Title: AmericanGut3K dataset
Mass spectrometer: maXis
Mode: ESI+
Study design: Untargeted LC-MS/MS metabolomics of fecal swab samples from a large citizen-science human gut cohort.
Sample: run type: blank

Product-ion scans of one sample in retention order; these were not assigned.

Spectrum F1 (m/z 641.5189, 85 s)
       m/e  Intensity
  211.0846        100
  422.7729         78
  466.8978         72
  308.9095         63
  639.1238         63
  288.9323         52
  481.9671         50
  512.0370         46
  379.0841         43
  400.8528         43

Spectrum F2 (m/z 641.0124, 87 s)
       m/e  Intensity
  602.0244        100
  641.0125         38
  295.9379         18
  399.4727         17
  579.0873         16
  223.9943         15
  400.9689         15
  318.8354         13
  299.8953         12
  554.8608         12

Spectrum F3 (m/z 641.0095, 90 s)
       m/e  Intensity
  602.0277        100
  418.9522         78
  269.8302         71
  631.0292         71
  449.9545         68
  539.0137         63
  280.9836         59
  509.0190         59
  542.0402         59
  593.7793         59

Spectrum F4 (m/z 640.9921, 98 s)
       m/e  Intensity
  602.0266        100
  641.0013         99
  401.3091         49
  214.9568         36
  331.9507         35
  316.9398         30
  468.8145         30
  287.9513         27
  316.9009         27
  443.7601         27

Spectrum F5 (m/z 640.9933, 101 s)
       m/e  Intensity
  574.0157        100
   83.0644         81
  641.0021         79
  639.3584         72
  334.7933         70
  420.7180         68
  582.0169         68
  321.8936         64
  529.1377         62
  602.0287         60

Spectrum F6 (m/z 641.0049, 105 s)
       m/e  Intensity
  641.0092        100
  352.1687         47
  602.0215         47
  161.0972         43
  224.9702         42
  344.9407         37
  359.2288         37
  296.9384         34
  477.9718         33
  288.9496         30

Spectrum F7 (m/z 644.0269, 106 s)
       m/e  Intensity
  640.9971        100
  602.0265         78
  391.9888         40
  405.3230         30
  567.7997         30
  518.2484         29
  582.0354         25
  125.9874         24
  247.0619         24
  345.9633         23

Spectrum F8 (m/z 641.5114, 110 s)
       m/e  Intensity
  602.0234        100
  522.0189         64
  537.7169         50
  288.7045         48
  180.9916         47
  198.9869         47
  442.9548         47
  592.7650         44
  318.7676         34
  561.2703         34

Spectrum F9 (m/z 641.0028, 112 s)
       m/e  Intensity
  640.9982        100
  602.0234         55
  227.9306         29
  617.9752         24
  622.0352         24
  336.9870         22
  247.9325         19
  266.9669         19
  385.1235         19
  331.9481         19

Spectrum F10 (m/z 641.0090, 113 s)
       m/e  Intensity
  641.0004        100
  602.0176         84
  362.3987         78
  520.0066         69
  429.8886         67
  125.9925         65
  288.9336         65
  387.2350         63
  521.0376         61
  598.9210         61

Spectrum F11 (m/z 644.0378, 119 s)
       m/e  Intensity
  641.0098        100
  602.0248         89
  260.8516         62
  618.1825         52
  360.9420         51
  387.8173         44
  592.0433         44
  642.0249         41
  600.7379         37
  313.2054         36

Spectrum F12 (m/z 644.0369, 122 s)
       m/e  Intensity
  641.0024        100
  602.0239         69
  196.2141         56
  542.0047         54
  410.8221         49
  540.0415         46
  285.8571         43
  242.9227         40
  413.8910         34
  556.9077         34

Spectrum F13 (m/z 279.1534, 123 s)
       m/e  Intensity
  149.0244        100
  150.0291         20
  124.9915         12
  201.0509         11
   83.0848         10
  245.1479         10
  179.0498          9
  232.9413          9
  218.8867          8
  128.1147          7

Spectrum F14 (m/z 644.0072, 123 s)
       m/e  Intensity
  644.0099        100
  641.5051         16
  641.0153         14
  547.7324          8
  602.0069          7
  393.8558          5
  573.3961          5
  580.3661          5
  565.0530          5
  517.4352          4

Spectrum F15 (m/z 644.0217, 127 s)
       m/e  Intensity
  641.0099        100
  602.0170         48
  348.9199         43
  431.8567         43
  601.6356         42
  288.9141         38
  562.0072         38
  428.5035         37
  562.8025         37
  159.0067         35

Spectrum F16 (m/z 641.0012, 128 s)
       m/e  Intensity
  602.0265        100
  517.9916         41
  548.7264         32
  244.9571         28
  479.5326         27
  568.2321         26
  174.1370         24
  399.9214         24
  106.0733         22
  310.9996         22

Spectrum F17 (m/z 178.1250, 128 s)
       m/e  Intensity
  178.1234        100
  119.0536         12
  148.0826          7
  154.9398          7
   91.0490          6
  152.9716          4
  172.0217          3

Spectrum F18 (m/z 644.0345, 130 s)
       m/e  Intensity
  641.5016        100
  641.0015         81
  249.9294         43
  602.0166         36
  201.0086         33
  233.0291         31
  393.9795         31
  514.9540         31
  542.0018         31
  344.8758         30

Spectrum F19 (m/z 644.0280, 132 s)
       m/e  Intensity
  641.0040        100
  602.0238         47
  641.5154         47
  378.8590         29
  472.0176         25
  519.0090         25
  640.9362         23
  267.9412         22
  590.1558         22
  583.1035         19

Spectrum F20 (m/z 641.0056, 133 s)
       m/e  Intensity
  641.0071        100
  602.0155         44
  308.9370         26
  501.8119         26
  377.9276         25
  353.9959         23
  624.1882         23
  433.6931         22
  582.0115         22
  358.9556         21

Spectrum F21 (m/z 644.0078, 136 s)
       m/e  Intensity
  644.0095        100
  491.9373         15
  520.0043         15
  641.1989         14
  603.0517         13
  583.0381         13
  641.0022         12
  372.8973         10
  322.9840         10
  267.0428         10

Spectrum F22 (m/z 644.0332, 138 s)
       m/e  Intensity
  641.0069        100
  599.9520         45
  432.9618         36
  285.8661         34
  218.0459         32
  372.8288         29
  640.8522         29
  384.0787         28
  422.8570         28
  290.9281         26

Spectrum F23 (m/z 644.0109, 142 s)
       m/e  Intensity
  644.0106        100
  641.0074         14
  602.0265         10
  580.8075          7
  338.7469          7
  622.0286          7
  534.0166          6
  603.0219          6
  560.9737          5
  423.8478          5

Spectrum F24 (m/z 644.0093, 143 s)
       m/e  Intensity
  644.0070        100
  641.0021         36
  602.0342         18
  593.0175         13
  606.5673         12
  603.0305         11
  270.9047         11
  566.2336         11
  552.9111         10
  248.9142          9

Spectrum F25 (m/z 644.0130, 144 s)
       m/e  Intensity
  644.0118        100
  641.0025         19
  602.0228         11
  641.5109         10
  327.7807          5
  597.4690          5
  588.4023          5
  337.9608          5
  316.8114          4
  341.0147          4

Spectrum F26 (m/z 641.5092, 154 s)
       m/e  Intensity
  603.0423        100
  437.1460         80
  602.0155         66
  641.5101         61
  322.9849         52
  523.4109         52
  206.9735         44
  316.9297         42
  508.5477         39
  373.8389         38

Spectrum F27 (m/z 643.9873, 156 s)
       m/e  Intensity
  640.9958        100
  245.9897         79
  602.0128         58
  641.9863         56
  575.9855         53
  623.8511         51
  342.9638         49
  356.1356         49
  430.8579         49
  248.9281         44

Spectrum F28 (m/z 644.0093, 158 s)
       m/e  Intensity
  644.0187        100
  641.0167         15
  270.0068         11
  514.7144         10
  435.7366         10
  605.7890          9
  312.8953          8
  343.9686          8
  564.8798          8
  426.9308          8

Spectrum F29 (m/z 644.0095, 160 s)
       m/e  Intensity
  644.0117        100
  640.9968         19
  168.0702          8
  564.4301          8
  191.9619          7
  313.1952          6
  334.8519          6
  489.9534          6
  136.9740          5
  297.0147          5

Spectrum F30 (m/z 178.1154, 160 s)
       m/e  Intensity
  119.0511        100
   91.0512         55
  157.0537         48
  133.0939         42
  175.1180         38
  102.9443         23
  155.9746         23

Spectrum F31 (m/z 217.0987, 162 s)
       m/e  Intensity
  193.9386        100
  215.0351         84
  133.9249         74
   97.0206         63
  144.9876         58
  195.0089         50
  114.9486         42
  208.1701         42

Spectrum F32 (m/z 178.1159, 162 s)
       m/e  Intensity
   91.0556        100
  119.0475         77
  111.0812         42
  153.9327         40
  154.9359         37
   97.9363         31

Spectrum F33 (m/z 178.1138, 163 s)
       m/e  Intensity
  119.0520        100
   91.0545         66
  155.0595         35
  134.0448         32
  116.9782         27
  149.0122         22

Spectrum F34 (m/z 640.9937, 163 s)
       m/e  Intensity
  640.9916        100
  602.0273         61
  365.1529         45
  376.9020         40
  337.2220         35
  355.9582         35
  284.8563         34
  605.8024         34
  620.9467         34
  465.4010         31

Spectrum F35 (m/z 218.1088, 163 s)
       m/e  Intensity
  218.1091        100
  154.9420         67
  180.9851         46
  183.0178         38
  173.0828         26

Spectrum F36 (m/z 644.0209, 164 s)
       m/e  Intensity
  644.0152        100
  641.0059         24
  602.0348         11
  641.5069         10
  533.3210          8
  309.9120          6
  373.9099          6
  170.0231          6
  414.9559          6
  116.0104          5

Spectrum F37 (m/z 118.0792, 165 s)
       m/e  Intensity
  104.4898        100
  105.5038         70
   94.9469         58

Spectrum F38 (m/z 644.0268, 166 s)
       m/e  Intensity
  641.0095        100
  294.9589         52
  641.5121         52
  532.9726         45
  536.1326         43
  602.0170         43
  320.9333         38
  393.9588         36
  556.8472         36
  606.9547         36

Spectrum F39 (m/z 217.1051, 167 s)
       m/e  Intensity
  217.1038        100
  201.9377         14
  178.9384         10
  168.9815          9
  172.9572          9
  193.0207          9
  154.9901          8
  151.9363          7
  156.8852          5

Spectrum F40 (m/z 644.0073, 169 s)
       m/e  Intensity
  644.0085        100
  641.0078         35
  602.0259         19
  225.9395         12
  641.9944         11
  464.7816         10
  535.4286         10
  556.3890         10
  186.9637          9
  470.9585          9

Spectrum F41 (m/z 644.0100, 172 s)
       m/e  Intensity
  644.0134        100
  640.9941         31
  641.5073         19
  455.9721         18
  602.0249         17
  582.0262         13
  539.9983         10
  358.8861          9
  123.9939          8
  292.8658          8

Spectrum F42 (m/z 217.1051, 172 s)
       m/e  Intensity
  217.1051        100
  120.9496          9
  136.9321          8
  149.0088          8
  128.0005          7
  134.9795          7
  173.1396          7
  177.0209          5

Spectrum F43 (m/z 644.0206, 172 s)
       m/e  Intensity
  644.0165        100
  641.0079         30
  641.5086         20
  415.9717         15
  602.0260         14
  316.6838         12
  641.2601         10
  205.9537         10
  257.8336         10
  264.8131          9

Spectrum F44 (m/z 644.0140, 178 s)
       m/e  Intensity
  644.0128        100
  640.9998         33
  641.4861         13
  640.9287         12
  569.5948         10
  427.6993          9
  312.9984          9
  278.7738          8
  506.9140          8
  641.2639          8

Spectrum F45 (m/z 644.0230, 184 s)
       m/e  Intensity
  641.0101        100
  641.5135         50
  602.0477         49
  502.0781         26
  359.9110         24
  622.0258         24
  486.8203         24
  322.2127         23
  618.4139         23
  233.9196         22

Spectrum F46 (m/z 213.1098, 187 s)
       m/e  Intensity
  213.1090        100
  149.9421         12
  125.9856         12
  188.1100         11
  199.8711         10
  144.0039         10
  203.9748          9
  206.9446          9
  157.0724          8
  158.9274          8

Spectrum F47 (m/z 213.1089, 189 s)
       m/e  Intensity
  213.1116        100
  107.0891         12
  172.9605          9
  133.0860          8
  171.1482          8
  102.9502          8
  202.1264          8
  137.0994          7
  149.9384          7
  113.9625          6

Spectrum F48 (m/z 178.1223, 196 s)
       m/e  Intensity
  178.1242        100
  119.0496         19
   91.0546         13
  136.9278          6
  100.0290          4

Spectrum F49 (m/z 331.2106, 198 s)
       m/e  Intensity
  331.2100        100
  329.2015         11
  100.9871          3
  201.9201          3
  227.1989          3
  245.2198          3
  309.0155          3
  257.8424          3
  295.9220          3
  278.0447          2

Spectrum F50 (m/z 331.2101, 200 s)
       m/e  Intensity
  331.2084        100
  329.1945         14
  295.9012          7
  176.9609          7
  189.0424          6
  208.9018          6
  285.1822          6
  270.2832          6
  221.2298          6
  315.1898          6

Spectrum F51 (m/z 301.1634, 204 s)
       m/e  Intensity
  301.1605        100
  186.9487         12
  299.2540         10
  175.0579         10
  299.1561          9
  261.8308          9
  147.0816          9
   93.0677          8
  166.0878          7
  205.8627          7

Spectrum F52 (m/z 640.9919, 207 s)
       m/e  Intensity
  640.9975        100
  602.0274         51
  355.9580         46
  246.9794         44
  299.8641         40
  299.9847         40
  125.9889         36
  330.1872         36
  539.0352         36
  524.6802         35

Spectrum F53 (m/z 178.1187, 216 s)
       m/e  Intensity
  178.1223        100
  119.0478         39
   91.0559         14
  167.0248         10
  155.0334          8
  158.9978          8
  148.0810          7
  120.0503          7
  155.9740          6
  159.8863          5

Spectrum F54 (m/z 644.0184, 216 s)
       m/e  Intensity
  622.0396        100
  367.9059         93
  549.0932         85
  640.9911         85
  228.0627         80
  603.0292         80
  618.9753         80
  641.0389         80
  579.4174         78
  641.9981         78

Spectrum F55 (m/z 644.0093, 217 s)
       m/e  Intensity
  644.0131        100
  641.0059         18
  602.0242         13
  312.9199         10
  592.7054          9
  347.8666          8
  287.0746          7
  582.7388          7
  607.7327          7
  349.8888          7

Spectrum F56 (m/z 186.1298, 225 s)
       m/e  Intensity
  163.1150        100
  127.0938         22
  145.1027         15
  181.9556         15
   98.9883          9
  116.9730          9
   77.0072          8
  146.1038          7
  173.0768          7
  131.9424          7

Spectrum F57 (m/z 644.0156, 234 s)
       m/e  Intensity
  644.0089        100
  602.0353         14
  552.5190          9
  642.0317          9
  351.0047          8
  507.0813          8
  247.9382          7
  409.9586          7
  179.0084          7
  285.8484          7

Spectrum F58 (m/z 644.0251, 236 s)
       m/e  Intensity
  367.0259        100
   83.0868         97
  604.0663         92
  602.0160         90
  337.0191         87
  559.7615         87
  304.7867         85
  287.9432         72
  539.9852         72
  641.0177         72

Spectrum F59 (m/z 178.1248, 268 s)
       m/e  Intensity
  178.1215        100
  154.9409         19
  119.0503         12
  159.1234          7
  125.9663          5

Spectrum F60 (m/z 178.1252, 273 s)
       m/e  Intensity
  178.1219        100
  119.0484         26
  121.1033         12
   91.0542         11
  166.7924         10
  161.0485          9
  148.9974          7
  125.0162          7
  159.0852          7
  117.9531          6

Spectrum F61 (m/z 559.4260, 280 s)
       m/e  Intensity
  175.1346        100
  541.3975         99
  291.2163         55
  117.0910         53
  465.3149         43
  115.9463         35
  143.0903         34
  357.1212         32
  325.9316         31
  250.0767         30

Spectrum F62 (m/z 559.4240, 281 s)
       m/e  Intensity
  117.0889        100
  175.1357         77
  233.1782         70
  118.0984         48
  291.2253         46
  517.9944         39
  541.4072         37
  286.1837         36
  495.3759         32
  348.8767         31

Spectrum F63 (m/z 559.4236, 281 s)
       m/e  Intensity
  117.0942        100
  541.3862         87
  233.1758         66
  175.1370         42
  493.5992         34
  399.8864         32
  151.0784         31
  161.0896         31
  292.9194         31
  249.0357         30

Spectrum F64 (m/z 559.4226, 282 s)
       m/e  Intensity
  541.3965        100
  356.2123         53
  115.0775         42
  184.9609         42
  221.0097         41
  223.0274         41
  243.0841         40
  317.1599         36
  519.0280         36
  543.2532         36

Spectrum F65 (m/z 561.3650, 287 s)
       m/e  Intensity
  561.3616        100
  115.0765          9
  143.1164          9
  513.7448          9
  541.9659          8
  164.9417          8
  414.9390          8
  494.3854          8
  249.1750          8
  317.0021          8

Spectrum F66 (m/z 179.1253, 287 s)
       m/e  Intensity
  119.0491        100

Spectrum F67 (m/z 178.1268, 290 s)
       m/e  Intensity
  178.1231        100
  119.0480         20
   91.0539         11
  137.9230          7
   74.9281          6

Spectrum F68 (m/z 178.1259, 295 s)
       m/e  Intensity
  178.1230        100
  119.0506         47
  155.9078         11
  130.9676          9
  150.0815          7

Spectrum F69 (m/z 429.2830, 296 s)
       m/e  Intensity
  429.2810        100
  427.3103         17
  272.9109         15
  293.2202         10
  303.1405         10
  425.0039         10
  386.1358          9
  196.9056          8
  299.2081          8
  387.2376          7

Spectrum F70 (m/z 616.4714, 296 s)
       m/e  Intensity
  247.9313        100
  540.0048         89
  227.9264         88
  243.9416         83
  455.9919         77
  393.9714         73
  289.9458         69
  245.9388         65
  329.9529         61
  274.9331         59

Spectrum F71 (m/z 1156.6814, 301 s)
       m/e  Intensity
 1156.6796        100
  425.2443         52
  443.2575         50
  538.3286         49
  669.4272         45
  214.0826         39
  945.5392         37
  601.3551         36
  356.2196         29
  258.1060         23

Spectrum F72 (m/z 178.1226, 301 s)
       m/e  Intensity
  178.1248        100
  119.0491         30
  155.9762         11
  161.9855          9
  135.9283          5

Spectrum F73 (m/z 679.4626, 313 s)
       m/e  Intensity
  679.4583        100
  675.5005          6
  451.1710          3
  656.2017          3
  438.5002          3
  622.0413          3
  336.8754          3
  387.0071          3
  446.2654          3
  463.0201          3

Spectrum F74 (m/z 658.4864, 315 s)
       m/e  Intensity
  117.0901        100
  175.1313         56
  233.1728         33
  176.1357         14
  407.2993         10
  483.3535          9
  658.4865          6
  231.1634          5
  599.4457          5
  195.2321          5

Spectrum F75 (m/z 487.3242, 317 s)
       m/e  Intensity
  487.3249        100
  445.2800         13
  362.7628          9
  295.8853          9
  373.1582          9
  315.2375          9
  424.1750          9
  211.0323          7
  442.2078          7
  430.5109          7

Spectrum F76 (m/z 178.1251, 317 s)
       m/e  Intensity
  178.1221        100
  119.0498         32
  172.9500         10
   84.0759          8
   91.0554          6

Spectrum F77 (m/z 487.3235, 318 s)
       m/e  Intensity
  487.3229        100
  419.1809         17
   87.9264         13
  298.9349         11
  421.1006         10
  444.1546         10
  457.0290         10
  421.0622          9
  152.0601          9
  444.9779          9

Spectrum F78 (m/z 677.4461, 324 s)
       m/e  Intensity
  677.4525        100
  268.0448         10
  520.1241          8
  233.0370          7
  242.8812          7
  597.1809          7
  173.1169          7
  457.1940          7
  652.1188          6
  252.1859          5

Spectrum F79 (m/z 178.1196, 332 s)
       m/e  Intensity
  178.1232        100
  119.0489         13
  120.0499          6
  172.9567          6
  128.9527          5

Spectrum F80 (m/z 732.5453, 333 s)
       m/e  Intensity
  732.5522        100
  117.0896         37
  291.2157         31
  304.9683         22
  670.8427         19
  321.8184         19
  115.0719         15
  257.1945         12
  692.0374         12
  365.0012         11

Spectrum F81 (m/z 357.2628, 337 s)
       m/e  Intensity
  357.2639        100
  355.2431         14
  283.2807          9
  227.1880          8
  333.3078          8
  219.1182          6
  338.2293          5
  264.2371          5
  313.1782          4
  273.1403          4

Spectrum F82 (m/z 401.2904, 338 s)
       m/e  Intensity
  401.2856        100
  115.9596         20
  366.9928         10
  125.0949          9
  399.2237          7
  399.2772          7
  170.9729          7
  128.1098          6
  266.9341          6
  128.0209          6

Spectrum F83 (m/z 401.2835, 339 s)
       m/e  Intensity
  401.2846        100
  399.2648         18
  107.9707         10
  113.9738          9
  115.9567          9
  380.0060          9
  348.9976          9
  347.9874          8
  392.7881          8
  368.0024          7

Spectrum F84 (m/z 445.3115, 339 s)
       m/e  Intensity
  145.0672        100
  113.0065         95
  255.9993         80
  367.2859         72
   99.9857         67
  443.4285         54
  399.2351         51
  443.2969         51
  341.2335         41

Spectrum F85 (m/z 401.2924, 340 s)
       m/e  Intensity
  401.2871        100
  377.0020         21
  377.9988          9
  116.9608          8
  380.3564          8
   82.0266          7
  399.2712          7
  399.1625          7
  264.9236          7
  357.9875          6

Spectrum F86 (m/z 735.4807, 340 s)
       m/e  Intensity
  735.4901        100
  500.4688          9
  213.0571          8
   87.0787          8
  271.0316          8
  335.9910          7
  552.6738          7
  591.5444          7
  710.0323          7
  527.1310          6

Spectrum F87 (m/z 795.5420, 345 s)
       m/e  Intensity
  795.5485        100
  437.1865          5
  693.0101          4
  501.7941          4
  577.3333          4
  541.0055          3
  179.1061          3
  408.3017          3
  533.0074          3
  670.9410          3

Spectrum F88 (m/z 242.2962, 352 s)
       m/e  Intensity
  136.1085        100
  135.0562         82
  163.1462         79
  119.0819         76

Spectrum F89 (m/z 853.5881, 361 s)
       m/e  Intensity
  853.5894        100
  850.6025          4
  713.7133          3
  514.1956          3
  379.6565          2
  125.0559          2
  192.0763          2
  386.2691          2
  501.0685          2
  184.0728          2

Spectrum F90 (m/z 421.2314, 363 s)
       m/e  Intensity
  421.2367        100
  146.9808         14
  323.1453         11
  135.1190          8
  320.9849          8
  419.2616          8
  249.1619          6
  418.2638          6
  381.7018          6
  373.0868          5

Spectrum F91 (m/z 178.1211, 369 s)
       m/e  Intensity
  178.1239        100
  119.0507         40
  162.0906         10
   91.0544          6

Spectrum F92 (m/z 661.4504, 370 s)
       m/e  Intensity
  661.4459        100
  441.2064         10
  617.4276          9
  214.9665          9
   89.0540          8
  420.2515          6
  417.2460          5
  594.7162          5
  613.0004          5
  653.2062          5

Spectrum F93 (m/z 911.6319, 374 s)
       m/e  Intensity
  911.6350        100
  907.6573         14
  168.0513          9
  694.8826          7
  171.1176          7
  637.0618          6
  273.1707          6
  169.0959          5
  333.0689          5
  370.1097          5

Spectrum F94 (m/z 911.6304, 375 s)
       m/e  Intensity
  911.6334        100
  117.0931          9
  679.4800          8
   93.0694          7
  167.0619          7
  155.0083          7
  291.2112          6
  887.0505          6
  290.0952          5
  358.1970          5

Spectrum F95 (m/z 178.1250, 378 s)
       m/e  Intensity
  178.1220        100
  119.0477         22

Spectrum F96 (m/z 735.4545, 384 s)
       m/e  Intensity
  735.4509        100
  689.4355         17
  383.7360          9
  660.3816          8
  437.0483          7
  343.1729          7
  691.4341          7
   87.0431          6
  175.1297          6
  120.0818          6

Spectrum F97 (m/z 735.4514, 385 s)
       m/e  Intensity
  735.4549        100
  689.4466         10
  213.1611          9
   89.0599          8
  683.4240          8
  732.5077          8
  169.1950          8
  285.1716          8
   87.0448          8
  224.1448          8

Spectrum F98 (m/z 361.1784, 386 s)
       m/e  Intensity
  361.1782        100
  151.0476         10
  359.1841          6
  134.0300          5
  266.9222          5
  359.3325          5
  163.1491          5
  291.9160          4
  308.9002          4
  327.2695          4

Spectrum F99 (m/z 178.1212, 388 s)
       m/e  Intensity
  178.1238        100
  119.0476         25
  135.9300          6
  112.9460          5

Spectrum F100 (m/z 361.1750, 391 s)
       m/e  Intensity
  361.1769        100
  316.3570         10
  149.0260          8
  335.9713          8
  341.2464          6
  134.0313          5

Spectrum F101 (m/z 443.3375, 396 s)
       m/e  Intensity
  443.3348        100
  399.8181          6
   87.0438          5
  270.2053          5
  403.1744          4

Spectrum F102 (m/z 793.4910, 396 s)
       m/e  Intensity
  793.5006        100
  747.4958         21
  226.1147         11
  177.1071          9
  724.4603          8
  563.8112          8
  790.5536          7
  171.1073          7
  783.9355          7
  755.4116          6

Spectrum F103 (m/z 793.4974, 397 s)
       m/e  Intensity
  793.4896        100
  747.4888         13
  790.1197          8
  241.1031          7
  115.9634          7
  225.1458          6
  226.1168          6
  791.5931          6
   87.0393          5
  401.0450          5

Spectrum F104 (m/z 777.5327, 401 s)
       m/e  Intensity
  777.5305        100
  328.9547         12
  260.8558          9
  336.1071          9
  738.4914          9
   99.0768          8
  748.4741          8
  285.0115          8
  701.9360          7
  635.0685          7

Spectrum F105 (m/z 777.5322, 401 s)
       m/e  Intensity
  777.5334        100
   87.0441         11
  735.4893         10
  195.9911          9
  689.0308          9
  773.5767          8
  736.5104          7
  392.6939          7
  458.9848          7
  475.2734          7

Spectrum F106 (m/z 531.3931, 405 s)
       m/e  Intensity
  531.3853        100
  117.0969          8
  409.2684          6
  529.3263          6
  427.9975          5
  511.9103          4
  179.1817          4
  242.2853          4
  487.0250          4
  475.2856          4

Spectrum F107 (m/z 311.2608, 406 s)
       m/e  Intensity
  309.1388        100
  293.2912         89
  309.2452         81
  181.0658         78
  182.1194         78
   77.0082         72
   96.9402         69
  197.1281         64
  135.0830         61
  268.2977         61

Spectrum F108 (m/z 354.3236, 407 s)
       m/e  Intensity
  331.3033        100
  335.2817         28
  129.0726         23
  313.2890         23
  219.1343         20
   77.0049         20
  145.1064         20
  131.0881         18
  296.7026         18
  295.2760         16

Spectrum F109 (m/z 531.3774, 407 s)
       m/e  Intensity
  171.1518        100
  482.1071         76
  528.9378         67
  529.2959         67
  184.8906         61
  475.3014         61
  403.2291         55
  529.3297         55
  291.2203         51
  529.4099         48

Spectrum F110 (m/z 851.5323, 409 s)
       m/e  Intensity
  851.5327        100
  402.0825         10
  805.5545         10
  847.5814         10
  399.2472          8
  428.8751          8
  811.4133          6
  437.2065          6
  487.7269          6
  402.7852          6

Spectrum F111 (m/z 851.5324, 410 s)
       m/e  Intensity
  851.5374        100
   87.0432         14
  848.6249         12
  444.8236          7
  144.9846          7
  343.0660          7
  806.5502          7
  264.1476          6
  805.5422          6
  169.1050          6

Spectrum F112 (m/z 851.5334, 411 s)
       m/e  Intensity
  851.5387        100
  563.9769         11
  847.5847         10
  197.9641          8
  705.4424          7
  761.0129          7
  421.1240          7
  805.5277          7
   87.0393          6
  485.4532          6

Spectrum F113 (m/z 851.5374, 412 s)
       m/e  Intensity
  851.5348        100
  805.5211         17
  847.5771         14
  295.9559          8
  562.0637          7
  848.5608          7
  575.3394          6
  123.1171          6
  230.1616          6
  748.0568          5

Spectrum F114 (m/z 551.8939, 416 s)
       m/e  Intensity
  186.1235        100
  175.1275         86
  305.0449         73
  549.2710         73
  123.1175         69
  221.9574         69
  543.3965         61
  252.8724         55
  233.1676         47
   81.0313         45

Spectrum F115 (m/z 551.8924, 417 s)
       m/e  Intensity
  118.0963        100
  215.1407        100
  242.0830         51
  187.8729         48
  226.9118         43
  233.1718         43
  296.2608         42
   89.0594         40
  292.2151         37
  117.0888         32

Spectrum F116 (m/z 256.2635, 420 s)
       m/e  Intensity
  256.2651        100
   83.0848         10
  173.1294          6
  102.0910          5
  123.0803          4
  205.8859          4

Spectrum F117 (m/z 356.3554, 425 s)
       m/e  Intensity
  338.3415        100
  339.3497         24
  331.3057         15
  313.2937         10
  321.3142          9
  111.1187          8
   95.0156          7
  310.3099          7
  128.1064          6
  354.3181          6

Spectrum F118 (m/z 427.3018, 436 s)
       m/e  Intensity
  427.3025        100
  311.2922          8
  189.1653          7
  338.7962          6
  233.1691          5
  109.0991          4
  389.8018          4
  425.2759          4
